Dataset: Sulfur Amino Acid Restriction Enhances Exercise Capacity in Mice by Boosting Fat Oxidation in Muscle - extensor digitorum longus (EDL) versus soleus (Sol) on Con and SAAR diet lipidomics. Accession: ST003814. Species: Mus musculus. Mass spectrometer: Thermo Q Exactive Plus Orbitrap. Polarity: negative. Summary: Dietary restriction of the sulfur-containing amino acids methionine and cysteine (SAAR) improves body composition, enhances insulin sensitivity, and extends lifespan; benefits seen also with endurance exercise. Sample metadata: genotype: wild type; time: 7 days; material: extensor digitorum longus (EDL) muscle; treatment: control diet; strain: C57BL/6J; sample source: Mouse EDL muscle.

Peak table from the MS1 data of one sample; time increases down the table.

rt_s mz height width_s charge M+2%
1132 838.745 1.6e5 11 - -
1132 824.773 1.3e5 17 - -
1134 780.747 1.9e5 36 - -
1134 710.713 1.2e5 24 - -
1135 653.481 7.1e5 17 1 12
1135 760.295 1.6e5 8 - -
1135 729.677 1.3e5 10 - -
1135 301.202 1.3e5 52 - -
1135 693.554 1.2e5 35 - -
1136 778.594 4.7e5 49 - -
1136 888.804 2.2e5 13 1 -
1136 766.614 1.3e5 92 - -
1138 535.546 6.0e5 29 - -
1141 792.746 1.4e5 10 - -
1141 865.807 1.3e5 14 - -
1141 724.726 1.3e5 35 - -
1142 927.948 2.6e5 14 1 -
1145 693.532 9.8e5 8 1 18
1145 794.762 2.1e5 13 1 -
1145 916.574 1.6e5 13 - -
1145 741.692 1.4e5 36 - -
1145 838.789 1.3e5 15 - -
1146 676.707 2.6e5 39 - -
1148 689.719 2.7e5 31 1 -
1149 885.676 3.0e5 13 1 51
1149 760.293 1.6e5 11 - -
1150 667.497 5.2e5 15 1 -
1150 777.617 1.4e5 82 - -
1152 835.660 2.4e5 8 1 -
1152 909.675 1.9e5 11 1 -
1153 536.549 2.5e5 29 - -
1153 882.488 2.1e5 14 1 -
1153 989.757 1.7e5 15 1 -
1153 987.787 1.2e5 10 - -
1155 909.505 3.9e5 15 1 -
1155 717.750 3.6e5 40 - -
1155 890.820 1.7e5 8 - -
1155 396.147 1.5e5 66 - -
1155 561.562 1.4e5 7 - -
1156 703.735 5.5e5 36 1 -
1156 765.771 2.6e5 26 - -
1156 913.691 2.2e5 13 - -
1157 501.206 2.5e5 63 - -
1157 892.834 1.3e5 7 - -
1157 410.162 1.2e5 64 - -
1159 861.676 1.1e6 11 - -
1159 862.682 1.1e6 10 1 -
1159 935.690 3.3e5 11 1 -
1159 804.367 2.8e5 19 1 79
1159 767.549 1.6e5 10 - -
1160 757.708 1.6e5 10 - -
1160 766.774 1.5e5 36 - -
1160 684.600 1.2e5 24 - -
1161 549.562 1.2e6 28 1 -
1161 783.730 2.1e5 15 1 -
1161 751.755 2.1e5 25 1 -
1161 626.549 1.8e5 73 1 -
1161 808.779 1.2e5 26 - -
1161 734.571 1.2e5 74 - -
1163 453.205 3.1e5 66 - -
1163 718.753 2.2e5 39 - -
1163 969.995 1.7e5 15 1 -
1163 681.512 1.6e5 18 - -
1163 820.777 1.3e5 7 - -
1163 749.617 1.3e5 106 - -
1164 961.707 3.5e5 10 1 -
1166 563.578 5.6e5 26 1 -
1166 989.801 2.4e5 15 1 -
1167 991.771 2.6e5 15 1 68
1167 717.574 1.3e5 66 - -
1170 911.691 5.9e5 24 1 -
1170 985.707 2.6e5 10 1 -
1170 837.675 2.5e5 10 1 31
1171 283.119 1.2e5 91 - -
1173 746.784 2.1e5 36 - -
1173 822.795 1.5e5 21 - -
1175 863.691 1.1e6 10 1 49
1175 937.706 9.4e5 10 1 -
1175 731.766 1.9e5 36 1 -
1177 577.593 8.7e5 29 1 9
1177 987.717 1.8e5 14 1 -
1178 934.565 1.3e6 11 1 18
1178 733.629 4.5e5 8 1 -
1178 759.797 2.8e5 45 - -
1178 937.536 1.6e5 10 1 -
1180 990.740 1.6e5 13 - -
1181 963.722 6.0e5 11 1 -
1181 913.751 2.3e5 11 1 -
1181 807.817 1.7e5 60 1 -
1181 834.395 1.2e5 17 - -
1184 760.799 1.7e5 42 - -
1184 832.398 1.5e5 22 - -
1184 311.151 1.3e5 151 - -
1185 793.802 1.5e5 29 - -
1187 745.781 3.8e5 39 - -
1188 942.741 7.2e5 13 1 23
1188 939.767 4.2e5 10 1 -
1191 591.609 4.2e5 14 1 -
1191 914.710 3.1e5 10 - -
1195 865.707 8.8e5 8 1 39
1195 966.740 4.1e5 13 - -
1195 963.767 1.8e5 10 1 -
1195 773.812 1.7e5 39 - -
1196 889.751 1.4e5 8 - -
1196 831.648 1.3e5 77 - -
1196 327.254 1.2e5 142 - -
1196 671.587 1.2e5 67 - -
1198 201.113 4.1e5 75 - -
1198 965.736 3.8e5 10 - -
1198 341.234 1.3e5 79 - -
1198 992.757 1.3e5 8 - -
1199 242.176 8.2e5 70 1 -
1199 215.129 3.5e5 78 - -
1199 249.150 3.3e5 33 - -
1199 700.623 2.9e5 88 - -
1199 257.176 2.3e5 72 - -
1199 223.134 1.6e5 79 - -
1199 228.161 1.3e5 40 - -
1199 575.376 1.2e5 28 - -
1201 915.767 4.3e5 8 1 -
1202 229.145 3.3e5 75 - -
1205 761.660 6.6e5 7 1 -
1205 605.625 5.5e5 32 1 -
1205 941.783 5.0e5 10 1 -
1205 962.596 4.1e5 14 1 17
1205 788.832 1.7e5 45 - -
1206 643.532 1.2e5 8 - -
1210 944.757 9.1e5 14 1 21
1212 787.828 3.0e5 45 - -
1212 849.865 1.7e5 26 1 -
1213 943.752 5.5e5 13 - -
1213 970.770 1.6e5 26 1 -
1213 905.739 1.4e5 7 1 -
1213 368.242 1.2e5 107 - -
1213 835.850 1.2e5 33 1 -
1216 867.722 7.6e5 8 1 43
1216 801.843 2.2e5 49 1 -
1219 619.641 3.1e5 18 1 -
1220 967.753 2.9e5 24 1 58
1220 917.782 1.8e5 8 1 -
1224 943.798 2.1e5 10 1 -
1228 864.577 9.2e5 6 1 -
1228 840.577 3.5e5 4 - -
1228 816.574 3.3e5 6 - -
1228 818.593 3.0e5 7 - -
1228 840.534 2.8e5 7 - -
1228 788.523 2.7e5 7 - -
1228 792.546 1.4e5 7 - -
1230 946.773 8.1e5 15 1 29
1233 945.768 5.9e5 11 - -
1233 990.628 2.4e5 13 1 -
1233 789.692 1.6e5 8 - -
1234 633.656 6.1e5 18 1 -
1234 972.788 2.5e5 11 1 -
1237 758.947 1.2e5 10 - -
1241 671.562 1.6e5 6 - -
1244 758.969 1.3e5 6 1 -
1246 895.753 3.3e5 8 1 45
1249 921.769 5.1e5 11 1 55
1252 762.633 6.4e5 14 - -
1253 948.788 3.6e5 13 1 -
